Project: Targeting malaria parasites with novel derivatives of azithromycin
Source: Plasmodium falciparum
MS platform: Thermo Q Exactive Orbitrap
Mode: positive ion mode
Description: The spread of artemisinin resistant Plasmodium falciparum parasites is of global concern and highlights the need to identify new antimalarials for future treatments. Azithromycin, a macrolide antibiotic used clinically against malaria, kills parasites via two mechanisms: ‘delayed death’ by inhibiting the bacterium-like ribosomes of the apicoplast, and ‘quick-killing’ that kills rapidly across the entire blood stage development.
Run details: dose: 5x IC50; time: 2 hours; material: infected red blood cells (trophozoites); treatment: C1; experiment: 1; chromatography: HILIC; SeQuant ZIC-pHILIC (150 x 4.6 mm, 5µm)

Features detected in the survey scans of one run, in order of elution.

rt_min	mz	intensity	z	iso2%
17.08	278.063	8.8e4	-	-
17.08	160.097	2.6e4	-	-
17.10	261.037	6.0e4	-	-
17.10	203.053	2.7e4	-	-
17.12	312.808	4.7e4	-	-
17.12	434.927	2.8e4	-	-
17.13	143.154	2.7e4	-	-
17.13	227.205	2.6e4	-	-
17.15	370.766	4.5e4	-	-
17.15	138.055	2.7e4	-	-
17.15	392.287	2.7e4	-	-
17.17	227.138	4.1e4	-	-
17.17	163.075	2.6e4	-	-
17.18	232.842	3.4e4	-	-
17.18	215.094	3.0e4	-	-
17.18	338.064	2.8e4	-	-
17.18	512.721	2.6e4	-	-
17.20	314.787	2.8e4	-	-
17.22	178.873	7.4e4	-	-
17.22	412.111	3.1e4	-	-
17.22	604.677	2.8e4	-	-
17.22	496.745	2.5e4	-	-
17.22	358.835	2.5e4	-	-
17.23	285.227	2.7e4	-	-
17.25	340.315	4.0e4	-	-
17.27	212.061	3.2e4	-	-
17.27	453.236	3.2e4	-	-
17.27	432.766	3.1e4	-	-
17.27	88.076	3.0e4	-	-
17.27	506.782	2.8e4	-	-
17.27	412.795	2.6e4	-	-
17.27	642.632	2.6e4	-	-
17.27	453.428	2.5e4	-	-
17.28	234.833	6.5e4	-	-
17.30	146.980	6.0e4	-	-
17.30	347.228	3.1e4	-	-
17.32	215.006	1.9e5	-	-
17.32	172.170	6.8e4	-	-
17.32	340.340	4.3e4	-	-
17.32	131.118	3.1e4	-	-
17.32	422.036	3.0e4	-	-
17.33	134.045	9.8e4	-	-
17.33	289.162	6.4e4	-	-
17.33	216.868	4.7e4	-	-
17.33	302.899	3.3e4	-	-
17.33	340.804	3.0e4	-	-
17.33	396.790	2.6e4	-	-
17.35	160.901	1.4e5	-	-
17.35	236.180	2.6e4	-	-
17.37	298.813	3.6e4	-	-
17.37	227.129	3.5e4	-	-
17.37	582.691	3.0e4	-	-
17.37	265.886	2.9e4	-	-
17.38	468.743	5.9e4	-	-
17.38	251.164	3.6e4	-	-
17.42	243.144	4.6e4	-	-
17.43	332.811	8.0e4	-	-
17.43	290.800	3.8e4	-	-
17.43	305.098	3.2e4	-	-
17.45	227.218	5.0e4	-	-
17.45	212.133	5.0e4	-	-
17.45	227.145	2.9e4	-	-
17.47	604.676	2.5e4	-	-
17.50	340.081	3.4e4	-	-
17.50	221.042	3.0e4	-	-
17.50	698.543	2.9e4	-	-
17.52	307.083	2.0e5	2	-
17.52	242.642	2.0e5	-	-
17.52	651.116	8.2e4	1	28
17.52	233.042	3.5e4	-	-
17.52	218.111	3.3e4	-	-
17.52	435.332	2.6e4	-	-
17.54	194.033	4.2e4	-	-
17.55	209.069	4.0e4	-	-
17.57	261.037	7.7e4	-	-
17.57	298.993	4.6e4	-	-
17.57	635.140	4.4e4	-	-
17.57	274.827	2.6e4	-	-
17.59	664.696	2.9e4	-	-
17.60	177.091	2.7e4	-	-
17.64	340.337	4.7e4	-	-
17.64	340.294	4.6e4	-	-
17.65	349.766	6.3e4	-	-
17.65	354.793	3.6e4	-	-
17.67	302.899	4.7e4	-	-
17.67	340.179	4.5e4	-	-
17.69	340.192	5.3e4	-	-
17.69	490.724	3.3e4	-	-
17.69	146.081	2.6e4	-	-
17.70	452.767	3.3e4	-	-
17.72	196.878	1.4e5	-	-
17.72	340.327	5.8e4	-	-
17.72	327.008	3.9e4	-	-
17.72	227.213	3.8e4	-	-
17.72	453.449	3.0e4	-	-
17.72	212.129	3.0e4	-	-
17.74	301.043	5.8e4	-	-
17.74	277.103	4.1e4	-	-
17.74	218.860	3.2e4	-	-
17.74	332.257	2.8e4	-	-
17.74	588.700	2.7e4	-	-
17.75	212.078	3.7e4	-	-
17.77	263.087	7.6e4	-	-
17.79	316.836	4.0e4	-	-
17.79	173.128	3.2e4	-	-
17.79	280.162	3.1e4	-	-
17.79	265.886	3.0e4	-	-
17.79	224.100	2.7e4	-	-
17.79	308.568	2.7e4	-	-
17.80	236.168	4.8e4	-	-
17.80	326.281	3.8e4	-	-
17.80	435.333	3.4e4	-	-
17.80	351.752	3.1e4	-	-
17.80	187.000	2.6e4	-	-
17.82	342.265	3.7e4	-	-
17.82	203.107	3.0e4	-	-
17.82	236.180	2.5e4	-	-
17.84	512.789	4.3e4	-	-
17.87	414.814	5.5e4	-	-
17.87	340.327	4.1e4	-	-
17.87	528.762	3.3e4	-	-
17.87	116.107	2.6e4	-	-
17.89	393.312	3.9e4	-	-
17.89	304.161	3.8e4	-	-
17.89	392.830	3.2e4	-	-
17.89	648.718	2.7e4	-	-
17.90	294.855	1.2e5	-	-
17.90	340.337	3.1e4	-	-
17.90	310.242	2.8e4	-	-
17.92	249.072	1.1e5	-	-
17.92	287.027	1.0e5	-	-
17.92	120.966	3.2e4	-	-
17.92	187.144	2.7e4	-	-
17.94	227.212	2.8e4	-	-
17.94	412.796	2.7e4	-	-
17.94	534.771	2.7e4	-	-
17.94	453.449	2.6e4	-	-
17.96	550.745	3.2e4	-	-
17.97	271.054	4.3e4	-	-
17.97	346.047	3.6e4	-	-
17.97	490.807	3.6e4	-	-
17.97	436.791	3.1e4	-	-
17.97	462.350	2.8e4	-	-
17.99	338.175	2.5e4	-	-
18.01	278.882	1.0e5	-	-
18.01	180.904	9.6e4	-	-
18.02	256.899	6.3e4	-	-
18.04	337.172	1.8e5	-	-
18.04	158.922	1.6e5	-	-
18.04	302.565	1.1e5	3	-
18.04	277.179	4.2e4	-	-
18.04	213.178	3.9e4	-	-
18.04	224.100	3.3e4	-	-
18.04	277.731	2.9e4	-	-
18.04	193.143	2.6e4	-	-
18.04	188.128	2.5e4	-	-
18.04	171.101	2.5e4	-	-
18.06	340.097	2.7e4	-	-
18.07	300.863	2.7e4	-	-
18.09	144.927	6.7e4	-	-
18.09	413.791	5.9e4	-	-
18.09	398.837	4.3e4	-	-
18.12	227.199	5.8e4	-	-
18.12	340.328	5.6e4	-	-
18.12	212.128	3.5e4	-	-
18.12	212.068	2.7e4	-	-
18.14	227.138	4.0e4	-	-
18.14	340.804	3.8e4	-	-
18.14	227.194	2.6e4	-	-
18.16	262.907	5.9e4	-	-
18.16	414.810	3.9e4	-	-
18.16	435.332	2.7e4	-	-
18.17	195.065	5.6e4	-	-
18.17	340.294	3.9e4	-	-
18.17	151.096	3.1e4	-	-
18.17	217.180	3.1e4	-	-
18.17	376.857	2.8e4	-	-
18.17	496.809	2.7e4	-	-
18.17	474.827	2.7e4	-	-
18.21	240.925	5.1e4	-	-
18.21	164.930	5.1e4	-	-
18.21	340.424	2.7e4	-	-
18.21	128.953	2.6e4	-	-
18.21	518.792	2.5e4	-	-
18.22	142.948	1.5e5	-	-
18.22	128.071	4.7e4	-	-
18.22	174.112	2.8e4	-	-
18.24	313.143	2.7e4	-	-
18.24	212.061	2.5e4	-	-
18.26	110.071	4.1e4	-	-
18.26	278.870	3.0e4	-	-
18.26	453.428	2.7e4	-	-
18.29	398.324	4.0e4	-	-
18.29	196.868	3.1e4	-	-
18.29	302.899	3.0e4	-	-
18.32	277.229	1.3e5	-	-
18.32	452.359	5.0e4	-	-
18.32	342.265	4.2e4	-	-
18.32	453.258	3.0e4	-	-
18.34	88.076	2.8e4	-	-
